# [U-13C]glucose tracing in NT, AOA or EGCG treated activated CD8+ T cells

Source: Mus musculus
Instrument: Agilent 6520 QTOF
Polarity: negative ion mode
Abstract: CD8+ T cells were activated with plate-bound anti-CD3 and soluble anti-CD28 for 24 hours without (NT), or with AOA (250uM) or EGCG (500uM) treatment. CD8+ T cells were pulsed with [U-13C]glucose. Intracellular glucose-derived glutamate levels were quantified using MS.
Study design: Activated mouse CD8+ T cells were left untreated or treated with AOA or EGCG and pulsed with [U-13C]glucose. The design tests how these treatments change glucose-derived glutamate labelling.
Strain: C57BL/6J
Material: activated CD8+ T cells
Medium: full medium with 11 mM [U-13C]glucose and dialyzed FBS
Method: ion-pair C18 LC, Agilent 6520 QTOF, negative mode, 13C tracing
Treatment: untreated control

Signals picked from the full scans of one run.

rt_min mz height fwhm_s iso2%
6.25 894.844 9.8e3 3 -
6.25 1200.788 7.7e3 3 -
6.25 1268.777 6.3e3 3 -
6.25 1098.807 5.9e3 3 -
6.25 1336.763 4.7e3 3 -
6.26 860.849 3.3e4 4 -
6.26 1064.812 1.3e4 3 -
6.26 1132.800 9.6e3 3 -
6.26 758.868 8.0e3 3 -
6.26 962.833 7.2e3 3 -
6.26 521.914 7.3e3 3 -
6.26 725.879 6.3e3 3 -
6.26 384.936 7.2e4 20 -
6.26 589.902 7.6e3 3 -
6.26 113.989 6.1e3 27 -
6.27 1002.338 5.0e3 2 -
6.27 248.961 1.2e5 21 2
6.27 316.948 1.0e5 20 -
6.27 452.923 7.8e4 20 4
6.27 934.348 5.7e3 2 -
6.27 866.362 5.7e3 2 -
6.27 968.344 5.6e3 2 -
6.28 112.986 2.6e5 29 -
6.28 180.973 4.2e4 23 2
6.28 1007.846 1.0e4 3 -
6.28 1211.810 5.5e3 2 15
6.28 803.883 1.6e4 3 12
6.28 939.859 1.3e4 3 12
6.28 1143.823 6.6e3 2 12
6.28 900.356 5.3e3 3 -
6.28 832.367 4.7e3 3 -
6.28 667.908 2.3e4 3 9
6.28 735.894 1.9e4 3 9
6.28 871.871 1.6e4 2 10
6.28 1075.834 7.7e3 3 11
6.29 599.920 2.4e4 3 9
6.29 531.932 2.4e4 3 8
6.29 463.945 2.3e4 3 8
6.29 395.957 2.6e4 3 7
6.29 1086.855 4.8e3 2 19
6.30 191.994 5.3e4 2 5
6.30 327.969 2.7e4 3 7
6.30 259.982 1.8e4 2 -
6.30 678.928 7.5e3 2 14
6.30 610.941 7.1e3 2 16
6.30 746.916 6.8e3 2 16
6.30 814.905 6.5e3 2 16
6.30 542.954 6.2e3 2 12
6.30 882.892 5.8e3 2 -
6.30 950.879 5.7e3 2 17
6.30 124.007 6.6e4 2 6
6.30 187.091 2.8e4 2 -
6.30 271.004 8.1e3 2 -
6.30 474.966 6.9e3 2 13
6.30 406.979 6.2e3 2 -
6.30 181.071 8.1e3 2 -
6.30 301.084 4.9e3 1 -
6.33 548.857 6.5e3 3 -
6.33 616.845 6.1e3 3 -
6.34 526.876 5.7e3 4 -
6.34 684.832 5.2e3 3 -
6.34 390.901 1.2e4 4 -
6.35 156.027 5.4e3 2 -
6.35 274.124 7.4e3 2 -
6.35 184.073 6.2e3 4 -
6.36 185.076 1.2e5 4 -
6.36 118.041 1.6e4 3 -
6.36 123.048 1.4e4 4 -
6.36 167.065 1.4e4 4 -
6.36 458.888 8.7e3 4 -
6.36 149.055 7.6e3 3 -
6.36 61.021 7.3e3 3 -
6.36 74.024 5.7e3 3 -
6.36 231.082 4.4e4 4 -
6.36 92.034 3.2e4 4 -
6.36 322.914 1.6e4 5 -
6.36 105.037 6.2e3 4 -
6.37 299.069 4.3e4 6 -
6.37 254.926 2.3e4 5 -
6.37 532.842 7.6e3 4 -
6.37 600.830 6.1e3 4 -
6.37 464.854 9.1e3 4 -
6.37 606.796 6.7e3 4 -
6.38 396.867 8.9e3 4 -
6.38 328.879 8.7e3 5 -
6.39 232.944 1.7e4 5 -
6.39 352.903 9.9e3 4 -
6.39 374.886 6.7e3 4 -
6.39 680.750 5.4e3 4 -
6.39 306.898 1.1e4 4 -
6.39 448.839 9.3e3 4 -
6.39 470.820 8.3e3 4 -
6.40 164.957 5.9e4 6 -
6.40 658.767 6.1e3 4 -
6.40 544.775 5.0e3 4 -
6.40 522.793 8.5e3 3 -
6.41 642.751 8.6e3 3 -
6.41 538.808 8.1e3 5 -
6.41 784.694 5.8e3 2 -
6.41 710.737 4.7e3 3 -
